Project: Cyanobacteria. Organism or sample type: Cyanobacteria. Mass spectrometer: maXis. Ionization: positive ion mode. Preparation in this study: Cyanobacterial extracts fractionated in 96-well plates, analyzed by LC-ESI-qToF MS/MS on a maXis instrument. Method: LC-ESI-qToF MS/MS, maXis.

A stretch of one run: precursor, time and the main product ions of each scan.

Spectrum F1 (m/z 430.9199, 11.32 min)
227.047 | 100; 159.032 | 27; 363.072 | 14; 229.048 | 9; 429.393 | 9; 415.437 | 9; 295.092 | 9; 227.084 | 7; 361.394 | 7; 131.123 | 7; 166.162 | 7; 295.058 | 7; 301.784 | 7; 228.066 | 6; 428.913 | 6; 429.356 | 6; 177.167 | 6; 353.378 | 6; 365.253 | 6; 429.284 | 6; 102.871 | 6; 165.165 | 6; 184.964 | 6; 137.140 | 5; 321.008 | 5; 169.204 | 5; 179.168 | 5; 185.965 | 5; 231.230 | 5; 362.860 | 5

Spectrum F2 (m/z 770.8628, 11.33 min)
227.049 | 100; 363.084 | 45; 635.147 | 40; 431.100 | 34; 768.887 | 26; 499.114 | 24; 567.128 | 24; 295.057 | 19; 497.529 | 18; 636.690 | 18; 159.030 | 15; 244.057 | 15; 264.291 | 15; 321.354 | 14; 733.550 | 14; 500.126 | 14; 513.544 | 14; 767.846 | 13; 330.692 | 13; 434.460 | 13; 653.611 | 13; 518.346 | 13; 756.074 | 13; 606.147 | 12; 330.398 | 12; 395.048 | 12; 403.117 | 12; 423.448 | 12; 432.114 | 12; 452.066 | 12; 663.799 | 12; 359.304 | 12; 360.029 | 12; 586.354 | 11; 767.719 | 11; 768.562 | 11

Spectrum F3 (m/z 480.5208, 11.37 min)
441.407 | 100; 442.402 | 64; 228.281 | 26; 149.063 | 25; 335.349 | 22; 121.093 | 21; 448.178 | 21; 199.136 | 20; 189.153 | 19; 275.247 | 19; 168.935 | 19; 280.899 | 19; 214.238 | 18; 227.003 | 18; 477.308 | 18; 283.243 | 18; 445.927 | 18; 478.274 | 18; 189.013 | 17; 298.370 | 17; 431.192 | 17; 415.896 | 17; 432.466 | 17; 477.501 | 17; 242.990 | 17; 443.421 | 17

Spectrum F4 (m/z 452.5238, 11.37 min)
364.445 | 100; 450.363 | 97; 315.152 | 87; 438.213 | 81; 200.916 | 79; 317.084 | 79; 449.332 | 75; 199.103 | 70; 320.937 | 68; 450.320 | 67; 413.371 | 65; 409.221 | 63; 414.278 | 63; 333.693 | 62; 217.155 | 60; 414.375 | 60; 449.414 | 60; 450.748 | 60; 283.005 | 57; 418.351 | 57; 315.230 | 56

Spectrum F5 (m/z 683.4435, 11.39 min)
227.049 | 100; 681.789 | 93; 613.605 | 76; 634.703 | 73; 305.289 | 72; 341.173 | 69; 535.534 | 62; 363.077 | 61; 680.770 | 60; 320.685 | 59; 159.030 | 58; 681.694 | 57; 275.108 | 53; 431.091 | 50; 396.366 | 49; 617.741 | 49; 618.730 | 49; 196.186 | 48; 652.673 | 48; 439.339 | 47; 665.228 | 47; 122.144 | 46; 267.781 | 46; 423.397 | 45; 130.040 | 44; 222.240 | 44; 384.350 | 44; 525.046 | 44; 383.356 | 44; 298.314 | 43; 614.623 | 43; 626.680 | 43; 244.273 | 42; 517.393 | 42; 534.908 | 42; 535.484 | 42

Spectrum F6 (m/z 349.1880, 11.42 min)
347.308 | 100; 318.304 | 53; 347.279 | 40; 347.234 | 38; 161.201 | 35; 305.370 | 35; 266.071 | 30; 347.354 | 30

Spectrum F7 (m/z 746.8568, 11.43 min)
511.485 | 100; 512.485 | 22; 709.677 | 14; 710.686 | 11; 745.155 | 10; 494.469 | 9; 497.517 | 8; 684.708 | 7; 91.016 | 7; 538.571 | 7; 466.437 | 6; 659.824 | 6; 491.499 | 6; 283.137 | 6; 493.461 | 6; 512.789 | 6; 744.128 | 6; 337.078 | 6; 339.000 | 6; 620.690 | 6; 623.609 | 6; 632.139 | 6; 643.693 | 6; 251.100 | 6; 388.668 | 6; 546.081 | 6; 743.690 | 6; 744.909 | 6; 463.257 | 5; 583.546 | 5; 694.639 | 5; 710.744 | 5; 743.815 | 5; 227.047 | 5; 489.515 | 5; 593.639 | 5

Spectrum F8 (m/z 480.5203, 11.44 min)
441.482 | 100; 442.488 | 37; 478.708 | 36; 477.686 | 30; 478.518 | 27; 116.154 | 27; 476.936 | 25; 462.693 | 25; 474.999 | 25; 141.182 | 24; 112.132 | 24; 343.281 | 24; 293.299 | 23; 433.510 | 23; 330.833 | 22; 449.543 | 22; 159.030 | 21; 363.081 | 21; 402.123 | 21; 477.519 | 21; 266.081 | 21; 278.245 | 21; 410.376 | 21; 417.440 | 21; 210.206 | 20; 477.443 | 20; 188.121 | 20

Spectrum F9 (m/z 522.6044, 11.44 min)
480.719 | 100; 481.722 | 27; 520.807 | 12; 184.969 | 10; 520.651 | 10; 457.047 | 8; 456.514 | 8; 453.740 | 8; 269.773 | 8; 455.498 | 7; 445.534 | 7; 485.482 | 7; 520.043 | 7; 265.241 | 7; 459.128 | 7; 321.001 | 7; 169.958 | 6; 520.721 | 6; 306.105 | 6; 399.369 | 6; 442.493 | 6; 233.163 | 6; 521.030 | 6; 352.952 | 5; 520.622 | 5; 362.053 | 5; 464.716 | 5; 486.008 | 5; 513.161 | 5; 468.384 | 5; 389.007 | 5

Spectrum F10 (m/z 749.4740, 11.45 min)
511.489 | 100; 512.494 | 42; 747.165 | 21; 513.499 | 14; 709.676 | 8; 480.724 | 8; 510.487 | 7; 703.170 | 6; 747.838 | 5; 438.430 | 5; 449.438 | 5; 579.481 | 5; 578.408 | 5; 431.109 | 5; 746.157 | 5; 710.685 | 4; 746.477 | 4; 164.187 | 4; 432.107 | 4; 684.747 | 4; 375.401 | 4; 329.358 | 4; 271.196 | 4; 494.472 | 4; 621.491 | 4; 693.781 | 4; 727.804 | 4; 312.329 | 4; 544.056 | 4; 746.836 | 4; 423.501 | 3; 634.330 | 3; 653.592 | 3; 733.567 | 3; 371.320 | 3; 577.652 | 3

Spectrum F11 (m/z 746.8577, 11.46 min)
511.489 | 100; 512.493 | 44; 709.686 | 25; 227.050 | 14; 743.747 | 9; 745.155 | 8; 513.491 | 8; 363.081 | 7; 710.698 | 7; 495.480 | 7; 733.788 | 7; 437.420 | 6; 647.605 | 6; 271.200 | 6; 493.474 | 6; 365.973 | 6; 507.360 | 6; 719.973 | 6; 186.209 | 6; 563.610 | 6; 695.518 | 6; 201.035 | 5; 712.010 | 5; 251.868 | 5; 271.092 | 5; 262.944 | 5; 350.164 | 5; 423.055 | 5; 585.954 | 5; 733.276 | 5; 91.011 | 5; 397.418 | 5; 423.408 | 5; 494.516 | 5; 563.771 | 5; 692.754 | 5

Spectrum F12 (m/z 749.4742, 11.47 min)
511.491 | 100; 747.166 | 36; 709.687 | 24; 512.492 | 22; 227.053 | 10; 363.076 | 9; 678.713 | 9; 493.472 | 9; 415.511 | 8; 513.501 | 8; 710.689 | 7; 746.143 | 7; 494.473 | 7; 683.724 | 7; 135.065 | 7; 711.692 | 7; 734.292 | 7; 726.400 | 6; 495.487 | 6; 269.323 | 6; 213.228 | 6; 620.605 | 6; 747.824 | 6; 568.614 | 6; 682.743 | 6; 271.195 | 6; 273.304 | 6; 729.720 | 6; 444.083 | 5; 626.301 | 5; 350.739 | 5; 438.434 | 5; 613.612 | 5; 633.691 | 5; 730.833 | 5; 746.806 | 5

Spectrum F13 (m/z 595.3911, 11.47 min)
525.510 | 100; 159.035 | 66; 363.083 | 64; 227.048 | 63; 527.513 | 55; 592.644 | 51; 431.095 | 46; 322.017 | 42; 593.527 | 42; 389.018 | 40; 204.255 | 38; 189.120 | 37; 593.462 | 37; 298.815 | 35; 555.606 | 34; 593.679 | 34; 228.232 | 33; 252.985 | 33; 593.767 | 33; 452.547 | 32; 127.093 | 30; 464.731 | 30; 527.064 | 30; 321.006 | 29; 339.336 | 29; 592.528 | 29; 558.581 | 29; 592.902 | 29; 421.416 | 28; 447.500 | 28; 526.517 | 28; 79.055 | 27; 331.313 | 27; 174.155 | 26; 458.040 | 26; 147.129 | 25

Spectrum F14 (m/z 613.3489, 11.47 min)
611.562 | 100; 611.690 | 62; 610.657 | 60; 611.748 | 58; 609.941 | 50; 300.190 | 49; 327.371 | 48; 359.223 | 47; 611.607 | 46; 147.130 | 45; 209.140 | 45; 227.047 | 45; 311.318 | 45; 545.717 | 42; 136.173 | 41; 480.287 | 41; 355.222 | 40; 362.388 | 40; 420.179 | 40; 421.424 | 40; 384.471 | 39; 403.151 | 39; 582.612 | 39; 611.419 | 39; 219.169 | 38; 356.215 | 38; 407.287 | 38; 548.833 | 38; 605.679 | 38; 224.151 | 37; 543.552 | 37; 580.438 | 37; 254.251 | 37; 282.228 | 37; 398.286 | 37; 571.594 | 37

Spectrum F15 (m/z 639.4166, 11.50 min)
569.557 | 100; 301.111 | 82; 201.052 | 75; 287.286 | 75; 637.814 | 71; 520.802 | 66; 152.138 | 63; 621.576 | 63; 199.148 | 61; 570.561 | 60; 367.056 | 58; 431.109 | 57; 593.638 | 56; 363.086 | 55; 551.162 | 52; 509.619 | 51; 573.599 | 51; 636.391 | 51; 248.227 | 49; 519.572 | 49; 293.327 | 48; 325.188 | 48; 515.460 | 47; 588.541 | 47; 162.191 | 46; 505.171 | 46; 637.637 | 45; 227.052 | 44; 570.699 | 44; 375.352 | 43; 430.520 | 43; 494.773 | 43; 606.655 | 43; 635.661 | 43; 471.574 | 42; 559.790 | 42

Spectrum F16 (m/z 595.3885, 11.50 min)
525.515 | 100; 593.627 | 67; 227.048 | 59; 550.830 | 58; 526.525 | 57; 359.049 | 54; 593.712 | 54; 363.077 | 52; 243.265 | 52; 295.057 | 52; 426.482 | 44; 252.986 | 42; 431.102 | 42; 588.160 | 42; 253.169 | 41; 266.079 | 41; 321.006 | 41; 173.208 | 40; 344.138 | 39; 478.745 | 39; 173.154 | 39; 455.685 | 38; 257.070 | 37; 507.796 | 37; 526.017 | 36; 592.571 | 36; 593.434 | 36; 184.967 | 35; 261.230 | 35; 413.480 | 35; 287.270 | 34; 522.817 | 34; 591.893 | 34; 168.064 | 33; 432.360 | 33; 506.796 | 33

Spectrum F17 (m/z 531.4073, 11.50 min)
227.049 | 100; 191.186 | 99; 529.543 | 48; 254.215 | 47; 253.215 | 43; 159.033 | 31; 529.766 | 29; 209.204 | 23; 461.432 | 22; 461.461 | 21; 486.786 | 19; 363.089 | 18; 283.289 | 17; 240.281 | 16; 505.480 | 16; 499.105 | 16; 215.214 | 15; 289.274 | 15; 493.043 | 15; 421.411 | 14; 198.054 | 14; 255.197 | 14; 420.962 | 14; 192.168 | 13; 442.360 | 13; 462.210 | 13; 528.767 | 13

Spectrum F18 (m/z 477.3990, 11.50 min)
475.501 | 100; 103.138 | 86; 368.014 | 77; 475.036 | 71; 285.135 | 63; 376.715 | 62; 158.910 | 60; 430.433 | 60; 439.350 | 60; 301.267 | 59; 436.376 | 58; 341.341 | 56; 133.140 | 55; 142.123 | 54; 437.808 | 54; 475.373 | 54; 475.556 | 54; 301.132 | 53; 461.461 | 51; 474.564 | 51; 475.468 | 51; 475.677 | 49; 258.797 | 47; 190.936 | 46; 364.061 | 46

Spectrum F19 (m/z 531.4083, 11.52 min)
529.435 | 100; 226.998 | 65; 253.157 | 55; 191.144 | 53; 529.485 | 35; 435.357 | 35; 529.657 | 32; 209.155 | 30; 192.147 | 27; 158.999 | 27; 254.161 | 26; 255.174 | 24; 529.534 | 24; 352.433 | 23; 514.978 | 20; 133.118 | 20; 447.308 | 20; 332.208 | 19; 513.420 | 19; 455.418 | 18; 461.327 | 18; 463.879 | 18; 315.245 | 17; 327.022 | 17; 469.891 | 17; 305.217 | 16; 506.583 | 16; 115.972 | 16; 474.342 | 16; 528.597 | 16; 165.120 | 15; 495.441 | 15; 507.380 | 15; 483.494 | 15; 275.166 | 15; 381.446 | 15

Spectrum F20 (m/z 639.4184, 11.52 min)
226.997 | 100; 158.996 | 80; 637.576 | 50; 569.428 | 48; 637.438 | 41; 531.514 | 39; 637.524 | 39; 432.010 | 37; 108.098 | 34; 520.696 | 34; 371.306 | 33; 594.566 | 33; 85.083 | 32; 337.394 | 32; 561.596 | 32; 228.995 | 31; 233.122 | 30; 305.246 | 30; 412.460 | 30; 162.082 | 29; 516.352 | 28; 173.126 | 28; 553.421 | 28; 636.543 | 28; 437.367 | 27; 597.594 | 27; 130.012 | 26; 271.024 | 26; 311.352 | 26; 381.239 | 26; 583.211 | 26; 604.494 | 26; 636.419 | 26; 589.467 | 26; 287.208 | 25; 369.027 | 25

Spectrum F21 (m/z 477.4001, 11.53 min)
256.318 | 100; 474.439 | 45; 228.279 | 38; 475.420 | 33; 116.127 | 25; 184.936 | 24; 151.141 | 21; 257.318 | 21; 407.218 | 21; 152.168 | 20; 449.261 | 20; 474.910 | 20; 475.895 | 20; 123.092 | 20; 124.148 | 20; 441.352 | 20; 141.161 | 19; 459.370 | 19; 474.468 | 19; 215.143 | 18; 214.261 | 18; 209.063 | 17; 158.186 | 17; 298.365 | 17; 417.448 | 17; 460.383 | 17; 210.267 | 16; 475.513 | 16; 172.210 | 15; 263.256 | 15; 294.967 | 15; 307.224 | 15; 474.203 | 15

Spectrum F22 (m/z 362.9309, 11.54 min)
226.999 | 100; 158.997 | 52; 361.222 | 13; 361.308 | 13; 328.330 | 9; 228.008 | 8; 239.208 | 7; 209.094 | 6; 361.183 | 6; 293.262 | 6; 270.968 | 5; 213.152 | 5; 252.933 | 5; 226.918 | 5; 360.175 | 5; 361.418 | 5; 250.944 | 5; 360.224 | 5; 90.995 | 4; 295.000 | 4; 360.855 | 4; 275.211 | 4; 130.010 | 4; 293.229 | 4

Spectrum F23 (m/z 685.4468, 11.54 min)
683.577 | 100; 226.996 | 20; 435.483 | 10; 683.511 | 9; 683.682 | 9; 374.099 | 8; 674.029 | 8; 341.093 | 7; 632.915 | 7; 141.003 | 7; 158.995 | 7; 359.959 | 7; 614.459 | 7; 266.030 | 7; 257.158 | 7; 430.203 | 7; 431.187 | 7; 504.443 | 7; 362.996 | 6; 511.378 | 6; 606.534 | 6; 525.436 | 6; 218.153 | 6; 233.225 | 6; 401.059 | 6; 431.007 | 6; 431.347 | 6; 683.935 | 6; 481.923 | 5; 207.071 | 5; 352.939 | 5; 356.136 | 5; 555.484 | 5; 634.993 | 5

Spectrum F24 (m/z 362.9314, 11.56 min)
159.032 | 100; 227.047 | 90; 361.302 | 16; 295.069 | 9; 160.034 | 8; 157.025 | 8; 109.876 | 7; 225.990 | 6; 195.101 | 6; 360.409 | 6; 91.017 | 5; 150.133 | 5; 289.253 | 5; 359.282 | 5; 130.040 | 5; 268.881 | 4; 157.055 | 4; 168.100 | 4; 321.322 | 4; 323.048 | 4; 228.054 | 4

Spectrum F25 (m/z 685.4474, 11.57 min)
683.725 | 100; 227.049 | 13; 429.279 | 10; 682.813 | 9; 393.405 | 8; 363.430 | 8; 470.165 | 7; 342.168 | 7; 590.628 | 7; 137.115 | 7; 231.200 | 7; 151.193 | 7; 445.316 | 7; 499.118 | 7; 370.033 | 6; 357.391 | 6; 427.402 | 6; 563.705 | 6; 635.143 | 6; 676.068 | 6; 213.236 | 6; 289.263 | 6; 240.210 | 6; 347.317 | 6; 424.440 | 6; 603.734 | 6; 359.169 | 6; 359.229 | 6; 683.407 | 6; 175.017 | 5; 233.011 | 5; 297.371 | 5; 481.494 | 5; 542.669 | 5; 618.731 | 5; 658.630 | 5

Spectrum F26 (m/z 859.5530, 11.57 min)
494.781 | 100; 856.990 | 99; 227.051 | 80; 441.489 | 75; 368.403 | 74; 857.201 | 66; 332.352 | 65; 757.850 | 64; 291.302 | 62; 389.019 | 62; 606.525 | 62; 424.953 | 61; 451.360 | 61; 457.028 | 61; 183.177 | 60; 428.419 | 60; 434.332 | 60; 569.780 | 59; 431.097 | 57; 517.214 | 57; 190.980 | 56; 338.690 | 56; 495.784 | 56; 831.387 | 56; 501.053 | 55; 599.652 | 55; 601.681 | 55; 220.195 | 54; 533.489 | 54; 535.496 | 54; 159.030 | 53; 438.682 | 53; 620.514 | 53; 132.115 | 51; 320.153 | 51; 363.082 | 51

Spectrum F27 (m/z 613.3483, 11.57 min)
610.658 | 100; 611.592 | 100; 611.672 | 91; 187.137 | 86; 610.525 | 84; 356.219 | 70; 611.558 | 67; 543.546 | 65; 313.308 | 64; 542.678 | 64; 315.090 | 63; 163.207 | 62; 244.191 | 62; 357.903 | 62; 610.801 | 62; 363.316 | 56; 604.159 | 56; 566.468 | 54; 136.168 | 53; 511.787 | 53; 536.786 | 53; 610.950 | 53; 159.030 | 51; 371.374 | 51; 407.281 | 51; 481.472 | 51; 227.051 | 49; 266.077 | 49; 309.293 | 49; 505.058 | 49; 529.551 | 49; 610.603 | 49; 549.680 | 48; 313.248 | 47; 549.624 | 47; 281.181 | 46

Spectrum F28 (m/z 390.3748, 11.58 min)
352.265 | 100; 363.350 | 78; 255.082 | 76; 388.432 | 75; 254.171 | 73; 388.350 | 73; 119.136 | 71; 345.275 | 71; 345.305 | 71; 371.387 | 71; 373.395 | 71; 388.253 | 70; 167.211 | 68; 230.172 | 68; 287.273 | 66; 335.368 | 64; 343.329 | 63; 372.403 | 63; 252.986 | 61; 283.298 | 61

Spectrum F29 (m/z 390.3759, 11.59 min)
243.900 | 100; 388.478 | 100; 177.150 | 90; 176.109 | 89; 332.260 | 85; 150.062 | 79; 189.120 | 69; 310.272 | 67; 331.252 | 67; 149.052 | 66; 388.434 | 66; 387.301 | 62; 316.134 | 59; 388.312 | 56; 158.997 | 54

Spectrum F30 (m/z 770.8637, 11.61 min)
226.998 | 100; 499.007 | 48; 431.005 | 42; 363.002 | 31; 635.005 | 25; 567.003 | 20; 703.003 | 18; 701.530 | 17; 432.008 | 16; 489.398 | 13; 742.037 | 13; 768.645 | 12; 591.246 | 12; 769.277 | 12; 158.995 | 12; 179.154 | 12; 504.439 | 12; 493.356 | 12; 463.008 | 11; 228.209 | 11; 441.251 | 11; 159.996 | 11; 543.127 | 11; 607.024 | 10; 271.040 | 10; 767.288 | 10; 135.151 | 10; 520.353 | 10; 526.428 | 10; 302.252 | 10; 315.941 | 10; 702.560 | 10; 767.161 | 10; 151.139 | 10; 253.111 | 10; 701.470 | 10

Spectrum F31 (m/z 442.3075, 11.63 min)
439.330 | 100; 440.326 | 94; 403.407 | 83; 226.993 | 80; 439.518 | 78; 271.201 | 75; 111.061 | 72; 442.310 | 72; 123.070 | 71; 400.338 | 71; 401.330 | 67; 293.155 | 54; 257.184 | 52; 313.935 | 52; 406.302 | 52

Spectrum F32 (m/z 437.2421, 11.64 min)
184.931 | 100; 426.224 | 68; 434.468 | 65; 437.237 | 64; 255.857 | 62; 231.150 | 60; 373.037 | 59; 301.052 | 55; 367.182 | 55; 214.155 | 51; 242.303 | 50; 279.304 | 50; 333.257 | 50; 434.393 | 50; 435.285 | 50; 165.053 | 49; 422.406 | 49; 141.111 | 47; 198.016 | 47

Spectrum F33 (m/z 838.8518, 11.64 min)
227.000 | 100; 158.994 | 21; 771.637 | 20; 635.008 | 18; 499.001 | 18; 431.006 | 17; 567.007 | 17; 703.010 | 16; 228.000 | 16; 704.017 | 12; 701.542 | 12; 266.020 | 11; 499.057 | 11; 363.005 | 9; 772.642 | 9; 258.154 | 9; 814.045 | 9; 747.125 | 9; 214.187 | 8; 360.329 | 8; 454.354 | 8; 564.956 | 8; 299.090 | 8; 369.676 | 8; 702.012 | 8; 211.252 | 8; 289.207 | 8; 538.049 | 8; 177.148 | 7; 441.401 | 7; 778.742 | 7; 781.717 | 7; 693.075 | 7; 835.918 | 7; 534.362 | 7; 703.225 | 7

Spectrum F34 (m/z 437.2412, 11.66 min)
437.237 | 100; 273.084 | 7; 315.146 | 7; 395.402 | 7; 292.084 | 7; 388.832 | 7; 225.075 | 6; 253.127 | 6; 184.888 | 6; 265.961 | 6; 435.283 | 6; 394.406 | 6; 276.935 | 6; 393.086 | 6; 252.873 | 5; 91.097 | 5; 214.221 | 5; 435.200 | 5; 393.212 | 5; 263.119 | 5; 434.205 | 5

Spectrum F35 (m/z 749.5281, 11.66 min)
746.847 | 100; 683.438 | 53; 747.846 | 53; 469.275 | 41; 747.427 | 24; 430.907 | 23; 447.297 | 23; 521.295 | 22; 566.880 | 22; 470.278 | 18; 106.946 | 17; 327.194 | 17; 336.935 | 16; 746.574 | 16; 289.197 | 16; 576.377 | 16; 661.518 | 16; 263.109 | 15; 710.309 | 15; 242.918 | 15; 419.215 | 15; 567.875 | 15; 495.322 | 15; 539.375 | 15; 594.415 | 15; 226.950 | 14; 672.414 | 14; 709.378 | 14; 127.038 | 14; 185.042 | 14; 251.151 | 14; 294.108 | 14; 359.928 | 14; 442.860 | 14; 474.258 | 14; 693.856 | 14

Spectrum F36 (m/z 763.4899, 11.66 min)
507.274 | 100; 763.481 | 94; 508.279 | 65; 435.259 | 22; 430.913 | 18; 147.010 | 14; 247.199 | 13; 226.949 | 13; 258.836 | 12; 281.204 | 12; 695.823 | 12; 466.308 | 11; 760.952 | 11; 480.521 | 11; 694.470 | 11; 759.235 | 11; 761.392 | 11; 399.194 | 10; 432.277 | 10; 321.056 | 10; 495.574 | 10; 651.431 | 10; 661.001 | 10; 680.687 | 10; 761.881 | 10; 494.985 | 10; 687.417 | 10; 198.134 | 10; 301.168 | 10; 722.690 | 10; 217.094 | 9; 345.212 | 9; 760.870 | 9; 294.949 | 9; 388.871 | 9; 464.280 | 9

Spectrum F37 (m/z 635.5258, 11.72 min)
226.950 | 100; 430.917 | 83; 362.930 | 68; 158.965 | 33; 308.330 | 28; 633.472 | 26; 380.348 | 22; 569.316 | 21; 633.420 | 20; 465.395 | 19; 363.931 | 16; 309.335 | 16; 294.938 | 15; 170.116 | 14; 356.214 | 14; 498.901 | 13; 355.343 | 12; 431.966 | 12; 257.920 | 12; 165.040 | 12; 561.276 | 12; 566.874 | 11; 142.089 | 11; 241.749 | 11; 149.130 | 11; 295.183 | 11; 447.398 | 11; 227.282 | 10; 568.709 | 10; 138.091 | 10; 268.298 | 10; 633.768 | 10; 129.991 | 10; 537.722 | 10; 597.485 | 10; 632.646 | 10

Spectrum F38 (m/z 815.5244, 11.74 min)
815.518 | 100; 226.952 | 39; 243.820 | 13; 812.577 | 11; 552.279 | 11; 566.347 | 11; 536.271 | 11; 200.946 | 10; 320.235 | 10; 811.565 | 10; 150.122 | 10; 783.049 | 9; 423.294 | 9; 732.885 | 9; 743.983 | 9; 794.552 | 9; 811.466 | 9; 158.964 | 9; 239.957 | 9; 381.250 | 9; 606.386 | 9; 676.543 | 9; 206.120 | 9; 367.087 | 9; 535.469 | 9; 719.888 | 9; 205.141 | 8; 252.878 | 8; 256.974 | 8; 404.235 | 8; 679.419 | 8; 129.986 | 8; 239.064 | 8; 415.233 | 8; 469.919 | 8; 498.923 | 8

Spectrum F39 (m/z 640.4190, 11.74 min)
640.415 | 100; 226.951 | 33; 265.962 | 27; 108.081 | 22; 638.593 | 21; 283.265 | 20; 638.447 | 19; 122.097 | 19; 637.386 | 16; 570.310 | 15; 637.424 | 15; 638.848 | 14; 282.332 | 14; 637.295 | 14; 232.991 | 13; 469.923 | 13; 569.320 | 13; 638.368 | 13; 591.322 | 13; 165.954 | 13; 531.312 | 12; 520.223 | 12; 617.914 | 12; 303.197 | 12; 390.245 | 12; 637.555 | 12; 225.124 | 12; 123.126 | 11; 447.293 | 11; 637.787 | 11; 546.289 | 11; 638.312 | 11; 193.086 | 11; 228.809 | 11; 359.221 | 11; 636.455 | 11

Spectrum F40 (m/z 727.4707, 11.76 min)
685.435 | 100; 226.955 | 46; 686.432 | 44; 461.306 | 37; 723.526 | 36; 547.532 | 35; 717.484 | 31; 716.972 | 30; 495.805 | 29; 148.925 | 28; 608.262 | 28; 685.703 | 28; 267.971 | 27; 294.952 | 27; 463.373 | 27; 562.241 | 27; 249.932 | 26; 363.942 | 26; 571.871 | 26; 680.516 | 26; 95.083 | 25; 255.870 | 25; 521.846 | 25; 660.418 | 25; 511.095 | 25; 725.015 | 25; 252.875 | 24; 265.954 | 24; 621.438 | 24; 660.515 | 24; 397.761 | 24; 709.573 | 24; 725.674 | 24; 725.969 | 24; 247.156 | 23; 281.078 | 23
